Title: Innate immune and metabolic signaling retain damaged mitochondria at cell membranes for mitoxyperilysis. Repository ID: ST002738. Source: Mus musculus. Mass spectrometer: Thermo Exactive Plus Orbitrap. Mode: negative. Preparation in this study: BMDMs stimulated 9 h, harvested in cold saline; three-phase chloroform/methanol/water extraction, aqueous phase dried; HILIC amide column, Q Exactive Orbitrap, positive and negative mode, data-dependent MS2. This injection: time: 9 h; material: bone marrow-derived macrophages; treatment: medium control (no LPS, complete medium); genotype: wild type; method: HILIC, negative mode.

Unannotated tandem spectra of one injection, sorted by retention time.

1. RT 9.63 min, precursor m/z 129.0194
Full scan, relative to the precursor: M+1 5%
85.0293:999
129.0194:118

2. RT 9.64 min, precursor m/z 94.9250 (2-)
76.9697:46
79.9571:993
94.9250:999

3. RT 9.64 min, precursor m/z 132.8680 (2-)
72.9928:5
75.0084:34
132.8680:999

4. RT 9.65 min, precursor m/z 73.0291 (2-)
55.0183:81
73.0291:999

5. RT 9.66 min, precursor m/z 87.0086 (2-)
50.6403:21
58.9955:42
61.1993:22
61.3840:22
80.9498:26
81.4764:26
87.0086:999

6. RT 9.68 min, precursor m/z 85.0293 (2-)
61.9002:5
85.0293:999
91.6331:26
94.3255:5

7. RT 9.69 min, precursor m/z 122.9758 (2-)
79.9571:603
94.9808:526
122.9758:999

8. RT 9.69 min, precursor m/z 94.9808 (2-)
79.9571:322
94.9808:999

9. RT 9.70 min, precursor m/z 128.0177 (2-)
57.9751:661
58.9955:138
74.9907:44
84.0453:79
84.9990:45
85.0294:64
86.0068:287
101.0067:999
128.0177:998

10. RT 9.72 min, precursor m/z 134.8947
99.9258:11
134.8948:999

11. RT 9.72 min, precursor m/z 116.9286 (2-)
59.0133:209
71.0499:24
73.0291:160
99.0087:11
99.9258:106
116.9286:999

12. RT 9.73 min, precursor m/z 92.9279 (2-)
92.9279:999
93.0345:118

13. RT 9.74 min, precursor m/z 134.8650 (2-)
99.9258:40
134.8656:999

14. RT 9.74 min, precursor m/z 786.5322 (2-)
78.9588:374
96.9696:72
152.9960:758
279.2330:222
281.2487:999
283.2643:595

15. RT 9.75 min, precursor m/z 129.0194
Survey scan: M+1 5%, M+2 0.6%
85.0293:999
129.0195:105

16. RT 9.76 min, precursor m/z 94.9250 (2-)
76.9698:32
79.9571:654
94.9250:999

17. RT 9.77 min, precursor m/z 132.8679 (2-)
75.0084:28
115.0038:6
132.8680:999

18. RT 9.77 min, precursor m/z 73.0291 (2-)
55.0183:79
73.0291:999

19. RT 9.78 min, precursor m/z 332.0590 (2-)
61.6451:708
76.6932:672
77.5382:702
87.8192:711
89.0301:838
90.5308:723
111.2216:701
124.3447:729
130.1439:698
132.0129:924
135.9020:758
138.4452:792
157.2655:914
164.0580:881
184.5151:713
291.3998:999
334.7408:844
339.2562:875

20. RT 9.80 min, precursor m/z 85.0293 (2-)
85.0293:999
91.5611:5
91.6321:45
91.6352:10

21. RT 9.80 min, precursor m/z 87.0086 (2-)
53.8242:20
58.4011:24
58.9955:37
61.9046:22
62.4629:23
65.9539:23
72.4087:25
84.4217:24
87.0086:999

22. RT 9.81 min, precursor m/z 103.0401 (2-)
73.0292:999
103.0401:279

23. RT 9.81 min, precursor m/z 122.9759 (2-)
64.9698:26
79.9571:601
94.9808:534
122.9759:999

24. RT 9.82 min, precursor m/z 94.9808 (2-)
76.9697:15
79.9571:306
94.9808:999

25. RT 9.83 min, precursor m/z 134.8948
99.9257:12
134.8948:999

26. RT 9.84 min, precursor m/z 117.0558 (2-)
59.0133:654
71.0498:101
73.0291:999
99.0088:98
99.9258:388
117.0558:359

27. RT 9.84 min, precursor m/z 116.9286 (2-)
59.0133:176
71.0498:32
73.0291:302
99.0088:30
99.9258:119
116.9286:999

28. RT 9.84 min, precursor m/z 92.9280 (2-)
92.9280:999
93.0345:139

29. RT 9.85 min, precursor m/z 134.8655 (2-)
99.9258:42
134.8656:999

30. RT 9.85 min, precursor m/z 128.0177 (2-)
57.9751:698
58.9956:146
84.0453:108
85.0294:83
86.0068:267
101.0067:999
128.0177:969

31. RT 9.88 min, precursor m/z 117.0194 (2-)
59.0133:213
71.0498:102
73.0291:999
99.0087:99
99.9258:341
117.0194:342

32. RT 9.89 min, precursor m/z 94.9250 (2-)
76.9698:26
79.9571:514
94.9250:999

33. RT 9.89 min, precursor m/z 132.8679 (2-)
75.0084:25
132.8680:999

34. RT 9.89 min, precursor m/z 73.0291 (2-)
55.0183:88
73.0292:999

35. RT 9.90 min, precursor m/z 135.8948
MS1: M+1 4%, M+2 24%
80.9649:19
100.9259:12
109.9418:9
135.8949:999

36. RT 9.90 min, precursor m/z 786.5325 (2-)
78.9588:387
96.9696:60
152.9960:740
279.2330:184
281.2487:999
283.2643:554

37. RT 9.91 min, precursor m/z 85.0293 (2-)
64.7847:5
66.5854:5
69.0416:5
72.3756:5
75.8386:5
85.0293:999
89.1465:5

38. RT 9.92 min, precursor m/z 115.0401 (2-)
59.0132:36
69.0342:165
71.0135:172
71.0498:491
97.0295:175
97.9314:94
113.0247:41
115.0401:999

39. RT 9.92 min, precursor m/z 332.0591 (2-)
52.4605:85
89.8282:98
91.6321:999
94.5731:104
97.2290:86
111.6209:104
119.3771:101
126.4242:102
134.0475:225
150.8108:110
156.6683:110
241.5272:110
269.1236:120
312.7866:137

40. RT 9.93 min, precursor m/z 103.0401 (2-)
73.0291:999
103.0401:259

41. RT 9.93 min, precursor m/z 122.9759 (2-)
64.9698:22
79.9571:536
94.9808:527
122.9759:999

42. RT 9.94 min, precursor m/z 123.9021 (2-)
79.9571:17
95.9844:7
123.9021:999

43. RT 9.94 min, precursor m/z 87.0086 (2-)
50.2617:48
50.4612:50
58.9954:87
59.7159:49
64.1380:50
72.2660:55
80.0132:50
81.1501:54
87.0086:999
91.6325:53
92.1342:48
93.1068:53
97.7275:54
99.1613:56
103.2521:52
103.9860:48
104.0470:56
104.4421:59

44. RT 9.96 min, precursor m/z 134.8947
99.9258:13
134.8948:999

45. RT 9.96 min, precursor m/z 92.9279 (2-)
92.9279:999
93.0345:144

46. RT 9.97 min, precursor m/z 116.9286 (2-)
59.0133:26
71.0498:35
73.0291:476
99.0088:45
99.9258:113
116.9286:999

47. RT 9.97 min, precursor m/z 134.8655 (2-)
99.9258:60
134.8656:999

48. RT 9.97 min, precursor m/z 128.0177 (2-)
57.9751:734
58.9955:139
74.9907:40
84.0452:73
86.0068:270
101.0066:999
128.0177:953

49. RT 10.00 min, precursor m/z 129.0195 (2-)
85.0293:999
129.0195:97

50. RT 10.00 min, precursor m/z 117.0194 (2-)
59.0133:40
71.0498:90
73.0291:999
99.0088:96
99.9258:222
117.0194:344

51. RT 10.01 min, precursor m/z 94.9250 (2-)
76.9697:42
79.9571:455
94.9250:999

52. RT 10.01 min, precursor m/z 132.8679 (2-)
72.9927:5
75.0084:19
115.0038:5
132.8680:999

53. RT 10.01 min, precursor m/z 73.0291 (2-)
55.0183:85
73.0291:999

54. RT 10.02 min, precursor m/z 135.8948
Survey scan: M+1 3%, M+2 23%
80.9649:11
100.9258:10
135.8949:999

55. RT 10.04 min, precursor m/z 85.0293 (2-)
85.0293:999
90.5721:5

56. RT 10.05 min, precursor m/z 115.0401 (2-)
59.0132:27
69.0342:127
71.0135:177
71.0498:569
97.0294:413
97.9312:67
115.0401:999

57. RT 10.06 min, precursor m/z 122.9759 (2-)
79.9571:559
94.9808:496
122.9759:999

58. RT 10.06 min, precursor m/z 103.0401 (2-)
73.0291:999
103.0401:253

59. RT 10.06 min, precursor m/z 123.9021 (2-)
79.9571:13
123.9021:999

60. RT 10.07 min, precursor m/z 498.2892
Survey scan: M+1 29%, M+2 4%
498.2894:999

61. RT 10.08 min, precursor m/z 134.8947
99.9258:12
134.8948:999

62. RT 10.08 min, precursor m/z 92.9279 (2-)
92.9279:999
93.0345:141

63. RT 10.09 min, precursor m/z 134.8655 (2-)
99.9258:52
134.8656:999

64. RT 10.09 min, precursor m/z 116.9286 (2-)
71.0499:34
73.0291:578
99.0088:56
99.9258:117
116.9286:999

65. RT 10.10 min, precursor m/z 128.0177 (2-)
57.9751:729
58.9955:147
84.0453:113
85.0293:81
86.0068:297
101.0067:999
128.0177:953

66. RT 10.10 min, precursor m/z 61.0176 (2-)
61.0176:999

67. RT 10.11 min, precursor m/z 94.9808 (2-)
76.9697:20
79.9571:282
94.9808:999

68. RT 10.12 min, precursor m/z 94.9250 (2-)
76.9697:27
79.9571:385
94.9250:999

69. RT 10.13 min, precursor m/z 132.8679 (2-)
75.0084:16
132.8680:999

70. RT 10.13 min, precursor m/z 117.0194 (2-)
71.0498:45
73.0291:999
99.0088:97
99.9258:181
117.0194:336

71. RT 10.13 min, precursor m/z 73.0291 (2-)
55.0183:67
73.0291:999

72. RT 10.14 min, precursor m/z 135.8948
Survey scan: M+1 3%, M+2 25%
80.9649:16
100.9260:13
135.8949:999

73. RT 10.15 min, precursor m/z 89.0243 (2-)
56.2578:5
62.0831:8
63.5397:5
71.0134:27
76.4204:6
87.0085:10
89.0243:999

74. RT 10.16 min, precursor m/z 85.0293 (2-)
55.2806:5
60.9346:5
68.9559:5
85.0293:999
91.6328:6
